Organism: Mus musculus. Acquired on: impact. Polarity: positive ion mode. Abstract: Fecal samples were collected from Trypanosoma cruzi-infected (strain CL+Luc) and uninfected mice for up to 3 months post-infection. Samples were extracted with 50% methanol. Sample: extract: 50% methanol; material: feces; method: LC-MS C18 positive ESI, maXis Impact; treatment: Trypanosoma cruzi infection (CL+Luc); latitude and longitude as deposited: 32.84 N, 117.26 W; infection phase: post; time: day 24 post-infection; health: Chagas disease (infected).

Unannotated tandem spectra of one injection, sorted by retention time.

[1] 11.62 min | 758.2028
ms2 = [(117.0950, 332), (175.1371, 308), (438.2919, 302), (460.3018, 380), (740.1735, 413), (740.5112, 351), (754.8517, 759), (755.1837, 999), (755.5167, 768), (755.8532, 343)]

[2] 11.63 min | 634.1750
ms2 = [(158.9693, 73), (226.9539, 187), (432.2707, 47), (438.2927, 55), (447.2924, 37), (467.3109, 37), (525.3497, 47), (630.6725, 36), (631.4014, 64), (634.1774, 999)]

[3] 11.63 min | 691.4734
ms2 = [(117.0949, 501), (175.1377, 507), (467.3057, 405), (496.3332, 447), (525.3550, 513), (688.9576, 713), (689.2132, 999), (689.4545, 960), (689.7143, 751), (691.4680, 485)]

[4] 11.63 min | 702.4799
ms2 = [(117.0949, 692), (175.1377, 579), (226.9540, 999), (438.2893, 485), (496.3328, 657), (525.3488, 586), (698.9540, 507), (699.9705, 540), (700.4653, 507), (702.4902, 486)]

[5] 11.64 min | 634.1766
ms2 = [(90.9802, 46), (158.9675, 113), (226.9540, 198), (389.2545, 60), (438.2926, 51), (525.3500, 53), (621.4209, 42), (631.4033, 128), (632.4072, 51), (634.1786, 999)]

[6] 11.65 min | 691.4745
ms2 = [(117.0950, 869), (175.1359, 411), (447.2967, 578), (467.3095, 417), (504.3247, 412), (525.3550, 443), (621.4166, 420), (689.2091, 727), (689.4492, 999), (689.7085, 444)]

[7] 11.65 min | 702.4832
ms2 = [(117.0951, 399), (175.1355, 309), (226.9524, 999), (438.7894, 324), (447.2916, 419), (467.3066, 338), (489.3190, 323), (681.9658, 483), (698.9604, 387), (702.4749, 506)]

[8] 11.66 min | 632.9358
ms2 = [(158.9689, 278), (226.9556, 999), (389.2510, 237), (409.2720, 327), (432.2805, 205), (438.2926, 240), (467.3112, 268), (496.3289, 380), (525.3546, 213), (631.4041, 426)]

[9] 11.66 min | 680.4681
ms2 = [(117.0948, 195), (467.3107, 187), (677.2133, 184), (677.4095, 498), (677.9529, 457), (678.2036, 999), (678.4538, 721), (678.7025, 338), (678.9583, 168), (680.4694, 195)]

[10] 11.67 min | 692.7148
ms2 = [(117.0959, 91), (467.3022, 83), (496.3337, 93), (497.3172, 94), (525.3496, 99), (554.3734, 97), (569.3755, 79), (689.2090, 117), (689.4495, 94), (692.7152, 999)]

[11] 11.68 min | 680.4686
ms2 = [(525.3530, 217), (677.2150, 176), (677.4074, 528), (677.7112, 189), (677.9529, 707), (678.2078, 999), (678.4496, 799), (678.7041, 433), (678.9564, 237), (680.4627, 225)]

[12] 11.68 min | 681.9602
ms2 = [(117.0966, 100), (175.1369, 78), (438.2895, 80), (496.3310, 80), (533.3454, 74), (540.3597, 76), (555.3651, 78), (678.4507, 135), (678.7078, 102), (681.9579, 999)]

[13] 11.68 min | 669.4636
ms2 = [(226.9557, 218), (665.9548, 282), (666.2074, 520), (666.4594, 486), (666.7086, 277), (666.9459, 757), (667.1981, 999), (667.4501, 792), (667.6976, 484), (667.9482, 242)]

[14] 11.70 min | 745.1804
ms2 = [(409.2694, 73), (438.2890, 93), (467.3109, 86), (496.3304, 89), (525.3517, 75), (725.4973, 121), (725.8337, 122), (726.1666, 65), (737.5018, 72), (745.1801, 999)]

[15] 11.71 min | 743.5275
ms2 = [(409.2694, 335), (438.2894, 442), (447.2929, 340), (496.3306, 352), (725.4990, 461), (725.8327, 396), (740.1739, 659), (740.5070, 999), (740.8407, 696), (741.1785, 336)]

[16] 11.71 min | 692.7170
ms2 = [(117.0949, 68), (175.1384, 73), (409.2690, 73), (438.2867, 73), (467.3091, 80), (496.3284, 61), (525.3534, 68), (612.4146, 72), (689.4526, 72), (692.7139, 999)]

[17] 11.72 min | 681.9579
ms2 = [(117.0953, 56), (467.3140, 65), (496.3296, 57), (504.3269, 60), (519.3431, 52), (554.3693, 53), (678.4202, 67), (678.4446, 70), (679.4621, 58), (681.9586, 999)]

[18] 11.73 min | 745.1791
ms2 = [(409.2689, 79), (438.2888, 100), (447.2941, 69), (467.3098, 92), (496.3312, 85), (525.3515, 70), (679.4595, 69), (725.4968, 77), (725.8345, 81), (745.1798, 999)]

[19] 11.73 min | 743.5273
ms2 = [(409.2696, 452), (438.2894, 502), (447.2934, 502), (467.3108, 481), (496.3315, 461), (679.4590, 440), (737.5007, 461), (740.1718, 509), (740.5061, 999), (740.8406, 527)]

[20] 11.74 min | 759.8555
ms2 = [(117.0948, 42), (409.2679, 41), (431.2836, 47), (438.2896, 55), (447.2924, 50), (460.3037, 53), (496.3315, 46), (525.3514, 42), (679.4587, 41), (759.8558, 999)]

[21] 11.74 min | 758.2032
ms2 = [(117.0945, 999), (402.2632, 674), (431.2805, 731), (438.2912, 731), (447.2929, 658), (460.3009, 860), (467.3109, 832), (489.3210, 681), (496.3308, 746), (737.4996, 690)]

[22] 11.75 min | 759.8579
ms2 = [(117.0957, 41), (402.2616, 41), (409.2704, 45), (431.2825, 48), (438.2915, 59), (447.2948, 46), (460.3018, 49), (467.3123, 51), (525.3536, 43), (759.8575, 999)]

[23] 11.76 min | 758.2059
ms2 = [(117.0950, 999), (431.2846, 772), (438.2908, 722), (447.2964, 817), (460.3036, 756), (489.3254, 760), (496.3326, 759), (518.3453, 725), (679.4612, 721), (737.5059, 790)]

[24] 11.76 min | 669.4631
ms2 = [(226.9545, 368), (467.3120, 253), (665.9602, 478), (666.2087, 979), (666.4584, 999), (666.7072, 660), (666.9512, 688), (667.1995, 641), (667.4509, 946), (667.6968, 478)]

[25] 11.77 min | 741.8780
ms2 = [(409.2701, 851), (438.2913, 999), (447.2945, 711), (467.3125, 875), (496.3326, 838), (505.3356, 557), (525.3533, 645), (554.3739, 554), (679.4614, 660), (737.5029, 800)]

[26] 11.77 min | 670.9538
ms2 = [(388.2512, 47), (446.2908, 77), (460.3022, 50), (468.3043, 62), (496.3334, 51), (519.3359, 49), (526.3419, 52), (667.4540, 97), (669.4317, 119), (670.9526, 999)]

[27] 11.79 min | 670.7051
ms2 = [(117.0962, 55), (438.2917, 48), (475.3102, 46), (511.3371, 46), (518.3497, 58), (548.3611, 46), (665.4462, 45), (667.2062, 49), (667.4441, 72), (670.7066, 999)]

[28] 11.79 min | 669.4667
ms2 = [(226.9534, 406), (438.2963, 280), (533.3572, 280), (665.9595, 481), (666.2068, 970), (666.4597, 999), (666.7082, 543), (666.9580, 446), (667.1993, 469), (667.4502, 548)]

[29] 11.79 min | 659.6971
ms2 = [(395.2532, 49), (438.2926, 44), (496.8334, 43), (541.3510, 40), (655.9413, 43), (656.1926, 155), (656.4460, 162), (656.6937, 97), (656.9456, 47), (659.6964, 999)]

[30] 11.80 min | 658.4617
ms2 = [(115.0792, 120), (117.0957, 114), (409.2709, 138), (453.2950, 131), (525.3552, 128), (655.9446, 580), (656.1948, 999), (656.4436, 604), (656.6929, 454), (656.9456, 153)]

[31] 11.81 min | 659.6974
ms2 = [(467.3115, 54), (468.3041, 43), (475.3130, 45), (489.3292, 47), (496.3364, 43), (540.3577, 52), (656.1970, 112), (656.4420, 127), (656.6970, 101), (659.6970, 999)]

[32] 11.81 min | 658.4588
ms2 = [(117.0947, 290), (438.2887, 248), (496.3337, 230), (525.3531, 311), (526.3516, 227), (655.9438, 536), (656.1927, 999), (656.4423, 893), (656.6970, 459), (656.9495, 292)]

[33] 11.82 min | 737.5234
ms2 = [(117.0956, 999), (175.1373, 732), (409.2713, 703), (438.2933, 822), (447.2963, 955), (467.3143, 839), (496.3332, 817), (505.3366, 740), (525.3561, 697), (679.4649, 844)]

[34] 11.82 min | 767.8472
ms2 = [(744.8492, 917), (745.1843, 999), (745.5158, 626), (745.8502, 322), (746.1930, 140), (764.1961, 455), (764.5302, 752), (764.8646, 547), (765.2004, 325), (765.5305, 136)]

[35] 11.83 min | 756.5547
ms2 = [(117.0948, 791), (409.2709, 696), (431.2817, 705), (438.2907, 999), (447.2954, 745), (460.3049, 908), (467.3125, 750), (489.3259, 979), (496.3341, 911), (679.4633, 750)]

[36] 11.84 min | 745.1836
ms2 = [(380.2501, 53), (409.2716, 69), (438.2919, 82), (447.2955, 62), (467.3135, 87), (496.3326, 76), (525.3548, 62), (679.4651, 59), (737.5038, 63), (745.1839, 999)]

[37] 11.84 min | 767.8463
ms2 = [(744.8489, 933), (745.1835, 999), (745.5178, 678), (745.8536, 424), (746.1860, 165), (764.1949, 576), (764.5298, 899), (764.8646, 628), (765.2005, 331), (765.5308, 155)]

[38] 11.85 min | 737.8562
ms2 = [(117.0952, 850), (175.1364, 775), (389.2542, 734), (409.2712, 702), (438.2908, 849), (447.2957, 855), (467.3129, 999), (496.3332, 790), (505.3363, 692), (679.4615, 718)]

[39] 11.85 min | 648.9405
ms2 = [(117.0955, 69), (175.1381, 59), (424.2797, 62), (467.8150, 48), (645.4401, 142), (645.6857, 145), (646.4379, 68), (646.9378, 65), (647.4368, 174), (648.9423, 999)]

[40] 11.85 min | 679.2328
ms2 = [(409.2700, 296), (438.2910, 393), (467.3126, 315), (496.3325, 346), (554.3698, 310), (659.4364, 299), (659.7014, 484), (659.9475, 367), (660.2026, 314), (677.4117, 999)]

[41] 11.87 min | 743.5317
ms2 = [(409.2699, 842), (438.2915, 976), (447.2948, 861), (467.3119, 999), (496.3340, 950), (505.3370, 622), (525.3544, 735), (621.4214, 641), (679.4637, 812), (737.5054, 801)]

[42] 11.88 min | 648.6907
ms2 = [(388.2463, 48), (540.3648, 57), (548.3521, 48), (583.3913, 49), (645.1906, 127), (645.4390, 177), (645.6857, 99), (646.4319, 79), (646.9288, 73), (648.6919, 999)]

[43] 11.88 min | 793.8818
ms2 = [(117.0948, 50), (453.2956, 47), (467.3144, 44), (482.3184, 57), (496.3307, 45), (744.8527, 120), (745.1830, 145), (745.5194, 100), (745.8552, 49), (793.8826, 999)]

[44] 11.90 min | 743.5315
ms2 = [(409.2700, 753), (438.2919, 802), (447.2957, 775), (467.3122, 999), (496.3337, 775), (505.3380, 687), (525.3549, 684), (621.4205, 636), (679.4642, 712), (737.5067, 806)]

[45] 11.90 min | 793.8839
ms2 = [(409.2707, 47), (424.2775, 44), (453.2993, 45), (467.3136, 44), (482.3199, 45), (540.3559, 55), (744.8528, 108), (745.1840, 130), (745.5168, 87), (793.8832, 999)]

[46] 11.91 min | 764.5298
ms2 = [(438.2917, 99), (467.3113, 119), (744.8495, 659), (745.1855, 860), (745.5165, 480), (745.8504, 214), (746.1884, 94), (760.8629, 178), (761.1981, 86), (764.5306, 999)]

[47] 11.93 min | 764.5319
ms2 = [(409.2698, 84), (438.2928, 110), (467.3142, 110), (496.3371, 98), (744.8489, 641), (745.1840, 665), (745.5182, 418), (745.8571, 197), (760.8627, 188), (764.5316, 999)]

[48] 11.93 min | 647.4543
ms2 = [(117.0958, 525), (409.2743, 340), (467.3140, 474), (525.3529, 512), (548.3564, 341), (563.3783, 313), (569.3890, 315), (644.9317, 518), (645.1936, 929), (645.4376, 999)]

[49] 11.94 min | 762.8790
ms2 = [(496.3327, 50), (744.8499, 215), (745.1840, 259), (745.5186, 129), (759.5244, 736), (759.8602, 999), (760.1949, 726), (760.5288, 382), (760.8611, 136), (761.1973, 64)]

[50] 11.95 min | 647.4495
ms2 = [(409.2697, 498), (438.2917, 784), (482.3159, 473), (496.3357, 600), (496.8448, 490), (525.3595, 582), (576.3972, 475), (644.9331, 664), (645.1912, 999), (645.4371, 674)]

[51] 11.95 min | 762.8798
ms2 = [(447.2959, 70), (467.3125, 77), (744.8498, 291), (745.1855, 323), (745.5199, 143), (759.5244, 829), (759.8592, 999), (760.1940, 744), (760.5291, 416), (760.8630, 169)]

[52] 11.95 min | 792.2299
ms2 = [(117.0952, 378), (175.1358, 372), (409.2719, 468), (424.2798, 391), (453.2961, 439), (467.3106, 370), (744.8489, 727), (745.1870, 999), (745.5211, 581), (745.8461, 386)]

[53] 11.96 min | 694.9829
ms2 = [(691.4703, 229), (691.7266, 314), (691.9803, 184), (692.2303, 199), (692.4670, 756), (692.7195, 999), (692.9669, 646), (693.2168, 381), (693.4694, 265), (694.9793, 327)]

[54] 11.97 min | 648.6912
ms2 = [(380.2519, 41), (438.2938, 48), (447.2945, 41), (467.3106, 41), (468.3000, 38), (496.3307, 42), (525.3591, 39), (646.4343, 47), (646.9300, 36), (648.6915, 999)]

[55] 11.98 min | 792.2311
ms2 = [(117.0958, 669), (409.2701, 513), (438.2921, 658), (453.2941, 497), (467.3114, 594), (482.3195, 589), (540.3599, 510), (744.8547, 700), (745.1860, 999), (745.5181, 603)]

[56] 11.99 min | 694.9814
ms2 = [(691.4711, 267), (691.7257, 466), (691.9772, 334), (692.2317, 225), (692.4670, 905), (692.7183, 999), (692.9719, 903), (693.2139, 520), (693.4697, 215), (694.9756, 347)]

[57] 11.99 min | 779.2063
ms2 = [(117.0944, 49), (409.2723, 47), (431.2835, 60), (467.3130, 49), (489.3235, 45), (496.3346, 47), (518.3495, 57), (525.3552, 51), (759.8557, 48), (779.2068, 999)]

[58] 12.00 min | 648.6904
ms2 = [(380.2480, 55), (389.2504, 37), (438.2941, 52), (447.2967, 35), (467.3102, 53), (525.3498, 47), (547.3658, 36), (554.3730, 42), (577.3787, 44), (648.6898, 999)]

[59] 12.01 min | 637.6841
ms2 = [(158.9701, 78), (226.9556, 178), (409.2677, 73), (438.2917, 45), (467.3108, 62), (525.3500, 54), (634.1779, 119), (634.4287, 74), (634.9269, 47), (637.6838, 999)]

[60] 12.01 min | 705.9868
ms2 = [(226.9551, 999), (554.3723, 377), (685.4563, 388), (702.7321, 488), (702.9826, 612), (703.2338, 384), (703.7274, 510), (703.9791, 440), (704.2255, 592), (704.4738, 431)]

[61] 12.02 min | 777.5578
ms2 = [(117.0942, 957), (175.1351, 676), (409.2717, 705), (431.2805, 788), (438.2895, 999), (460.3015, 761), (489.3251, 897), (505.3373, 795), (518.3453, 807), (525.3541, 666)]

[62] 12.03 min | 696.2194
ms2 = [(117.0933, 64), (226.9545, 71), (409.2694, 63), (467.3107, 69), (525.3545, 66), (692.7144, 125), (692.9644, 116), (693.2219, 87), (693.4667, 112), (696.2193, 999)]

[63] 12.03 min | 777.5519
ms2 = [(117.0947, 999), (402.2597, 658), (431.2829, 858), (438.2898, 761), (460.3024, 730), (467.3092, 759), (489.3235, 615), (496.3326, 626), (547.3674, 702), (723.4849, 627)]

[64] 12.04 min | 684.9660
ms2 = [(117.0947, 90), (670.6969, 95), (670.9526, 126), (681.4609, 394), (681.7078, 491), (681.9610, 409), (682.2103, 243), (682.4587, 159), (682.7121, 95), (684.9641, 999)]

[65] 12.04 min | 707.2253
ms2 = [(117.0953, 78), (157.1280, 56), (175.1365, 79), (438.2982, 65), (525.3580, 73), (703.7240, 72), (704.2175, 63), (704.4644, 71), (705.4692, 96), (707.2241, 999)]

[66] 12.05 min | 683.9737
ms2 = [(117.0951, 197), (680.4698, 246), (680.7172, 558), (680.9684, 538), (681.2212, 391), (681.4601, 883), (681.7072, 999), (681.9600, 927), (682.2076, 523), (682.4624, 186)]

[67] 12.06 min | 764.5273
ms2 = [(409.2692, 79), (438.2896, 117), (447.2934, 85), (467.3109, 90), (496.3306, 105), (525.3504, 98), (737.5005, 78), (744.8464, 125), (745.1766, 137), (764.5259, 999)]

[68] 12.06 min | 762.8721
ms2 = [(409.2676, 440), (438.2892, 485), (447.2935, 435), (467.3092, 522), (496.3305, 420), (525.3490, 416), (745.1782, 390), (759.5215, 748), (759.8533, 999), (760.1898, 650)]

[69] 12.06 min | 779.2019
ms2 = [(409.2689, 63), (431.2788, 56), (438.2884, 68), (460.3026, 60), (467.3114, 70), (489.3220, 68), (496.3296, 61), (525.3500, 54), (547.3648, 55), (779.2028, 999)]

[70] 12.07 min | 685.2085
ms2 = [(409.2686, 81), (438.2881, 61), (591.3911, 67), (670.9490, 64), (681.4556, 86), (681.7102, 264), (681.9546, 153), (682.2101, 159), (682.4595, 85), (685.2108, 999)]

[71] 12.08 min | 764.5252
ms2 = [(117.0945, 74), (409.2680, 85), (438.2890, 90), (447.2923, 72), (467.3094, 110), (496.3305, 109), (525.3512, 83), (737.5001, 87), (744.8460, 81), (764.5249, 999)]

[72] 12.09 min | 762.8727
ms2 = [(409.2668, 629), (438.2891, 714), (447.2939, 574), (467.3094, 676), (496.3291, 706), (525.3508, 536), (737.5012, 604), (759.5189, 594), (759.8559, 999), (760.1873, 697)]

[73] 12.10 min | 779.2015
ms2 = [(117.0947, 68), (380.2480, 51), (409.2681, 55), (431.2820, 60), (438.2857, 71), (460.3013, 60), (467.3124, 71), (489.3206, 66), (496.3287, 68), (779.2005, 999)]

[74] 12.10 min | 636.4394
ms2 = [(117.0928, 671), (158.9678, 683), (226.9541, 999), (380.2452, 591), (409.2701, 916), (447.2932, 757), (467.3106, 695), (496.3249, 687), (526.3614, 697), (554.3726, 675)]

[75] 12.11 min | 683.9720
ms2 = [(446.2825, 305), (680.4635, 349), (680.7184, 634), (680.9682, 675), (681.2209, 605), (681.4557, 818), (681.7079, 999), (681.9604, 532), (682.2094, 396), (682.4655, 365)]

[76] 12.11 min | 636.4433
ms2 = [(158.9660, 567), (226.9535, 999), (409.2745, 584), (439.2831, 537), (467.3069, 536), (496.3376, 695), (525.3470, 635), (525.8546, 470), (554.3691, 785), (584.3910, 497)]

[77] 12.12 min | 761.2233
ms2 = [(117.0946, 639), (380.2475, 675), (409.2675, 824), (438.2888, 926), (447.2946, 715), (467.3104, 999), (496.3287, 840), (525.3522, 788), (679.4592, 637), (737.5019, 639)]

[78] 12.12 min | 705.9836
ms2 = [(117.0948, 675), (175.1348, 632), (226.9541, 564), (409.2684, 603), (438.2914, 576), (496.3315, 531), (685.4604, 999), (703.2305, 522), (703.4775, 535), (704.4673, 518)]

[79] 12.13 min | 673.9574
ms2 = [(438.2880, 139), (467.3115, 147), (511.3361, 138), (659.6876, 170), (670.4482, 482), (670.6987, 693), (670.9493, 728), (671.1997, 513), (671.4578, 167), (673.9558, 999)]

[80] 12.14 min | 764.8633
ms2 = [(380.2484, 115), (409.2690, 137), (438.2898, 181), (447.2947, 118), (467.3102, 195), (496.3332, 166), (505.3359, 102), (525.3535, 136), (737.5023, 104), (764.8633, 999)]

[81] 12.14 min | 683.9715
ms2 = [(117.0950, 677), (175.1358, 431), (680.4678, 749), (680.7155, 876), (680.9684, 999), (681.2212, 491), (681.4608, 904), (681.7056, 874), (681.9595, 433), (682.2140, 578)]

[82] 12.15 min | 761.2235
ms2 = [(175.1365, 665), (409.2687, 808), (438.2905, 968), (447.2941, 720), (467.3098, 999), (496.3318, 806), (525.3516, 731), (554.3715, 654), (679.4601, 675), (737.5035, 636)]

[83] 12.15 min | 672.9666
ms2 = [(467.3114, 199), (496.8359, 163), (525.3527, 166), (669.4343, 253), (669.9294, 259), (670.4489, 586), (670.7014, 999), (670.9500, 934), (671.2043, 496), (671.4561, 362)]

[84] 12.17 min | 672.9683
ms2 = [(87.0486, 227), (117.0945, 347), (467.3187, 240), (496.3349, 234), (554.3742, 260), (669.9335, 249), (670.4507, 936), (670.7037, 999), (670.9543, 897), (671.2029, 494)]

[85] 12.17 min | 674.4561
ms2 = [(447.2948, 110), (453.2943, 126), (467.3094, 119), (496.3308, 123), (511.3340, 102), (584.3930, 99), (670.9524, 266), (671.2076, 144), (671.4517, 130), (674.4597, 999)]

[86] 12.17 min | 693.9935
ms2 = [(409.2720, 700), (467.3108, 667), (525.3483, 675), (673.9552, 636), (674.1979, 635), (674.4493, 675), (679.4603, 494), (691.4708, 890), (691.7264, 782), (691.9777, 999)]

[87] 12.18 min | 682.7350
ms2 = [(117.0950, 410), (453.2969, 254), (496.3310, 273), (525.3573, 260), (663.1981, 333), (679.4597, 355), (680.4681, 999), (680.7254, 692), (680.9662, 717), (681.2221, 426)]

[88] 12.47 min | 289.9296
ms2 = [(84.9637, 333), (156.8941, 169), (174.9028, 344), (190.8768, 154), (192.9140, 593), (208.8854, 423), (210.9234, 409), (226.8972, 999), (266.9128, 171), (278.9448, 209)]
